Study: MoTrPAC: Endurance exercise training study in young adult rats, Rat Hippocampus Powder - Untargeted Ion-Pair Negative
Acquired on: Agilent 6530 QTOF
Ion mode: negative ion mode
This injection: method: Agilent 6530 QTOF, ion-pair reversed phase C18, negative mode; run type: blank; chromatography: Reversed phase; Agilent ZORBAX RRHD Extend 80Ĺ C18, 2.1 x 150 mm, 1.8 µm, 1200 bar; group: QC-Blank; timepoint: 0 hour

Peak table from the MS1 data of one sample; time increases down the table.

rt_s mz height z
957 568.877 6.3e2 -
958 562.362 1.5e3 1
958 729.593 9.1e2 -
958 742.810 8.2e2 -
958 760.593 7.1e2 -
958 968.721 6.6e2 -
959 499.364 9.4e2 -
959 381.232 7.5e2 -
959 884.603 7.3e2 -
959 835.547 6.6e2 -
960 480.310 1.2e3 -
961 664.380 9.4e2 -
961 570.336 7.0e2 -
962 1095.217 2.0e3 1
962 923.863 1.2e3 1
962 806.625 1.1e3 -
962 437.146 1.1e3 -
962 799.764 6.2e2 -
963 1180.193 1.9e3 1
963 510.165 1.1e3 -
963 667.356 1.0e3 -
963 718.421 7.9e2 -
963 496.307 7.1e2 -
964 615.459 1.5e3 -
964 501.241 1.5e3 -
964 507.191 1.5e3 -
964 618.432 1.3e3 -
964 778.597 1.1e3 -
964 589.195 9.3e2 -
964 592.168 8.7e2 -
965 570.327 1.1e3 -
965 869.277 7.6e2 -
966 920.027 9.5e2 -
967 1168.698 1.6e3 -
967 781.081 1.0e3 -
967 647.907 6.9e2 -
967 976.969 6.2e2 -
968 528.474 1.3e3 -
968 1082.212 8.2e2 -
968 1146.926 7.5e2 -
969 1066.934 1.1e3 -
969 761.587 7.9e2 -
969 542.305 7.8e2 -
969 576.382 6.5e2 -
970 1083.723 1.4e3 -
970 729.591 1.0e3 -
970 572.853 6.7e2 -
971 1167.697 1.4e3 -
971 732.453 1.4e3 1
971 445.257 1.4e3 -
971 669.458 1.2e3 1
971 995.972 1.1e3 -
971 530.233 1.0e3 -
971 1088.979 9.9e2 -
971 585.484 9.6e2 -
971 561.358 8.0e2 -
971 533.208 6.6e2 -
971 611.546 6.4e2 -
972 451.203 1.1e3 -
972 949.883 7.7e2 -
973 835.050 1.1e3 -
973 919.021 1.0e3 -
973 513.992 8.3e2 -
974 595.494 1.7e3 -
974 1160.944 1.0e3 -
974 729.597 8.0e2 -
974 807.015 7.6e2 -
975 1082.720 1.5e3 -
975 463.158 7.2e2 -
975 1125.209 6.2e2 -
976 998.745 1.4e3 -
976 554.298 9.2e2 -
976 352.247 8.9e2 -
976 511.015 7.5e2 -
976 968.718 7.0e2 -
977 651.078 1.8e3 -
977 1075.966 7.9e2 -
977 1063.129 6.2e2 -
978 658.489 1.3e3 -
978 1124.001 9.3e2 -
978 641.958 8.7e2 -
978 742.809 8.7e2 -
978 884.598 7.2e2 -
978 269.250 6.6e2 -
979 929.112 1.3e3 -
979 896.980 9.4e2 -
979 912.763 8.8e2 -
979 328.198 7.9e2 -
979 568.878 6.6e2 -
979 636.447 6.5e2 -
980 997.741 1.4e3 -
980 906.010 1.2e3 -
981 492.320 2.0e3 -
981 637.062 8.6e2 -
981 969.720 6.5e2 -
982 1174.959 8.1e2 -
983 824.605 1.5e3 -
983 1077.143 1.0e3 -
983 1139.676 8.9e2 -
985 443.248 1.1e3 -
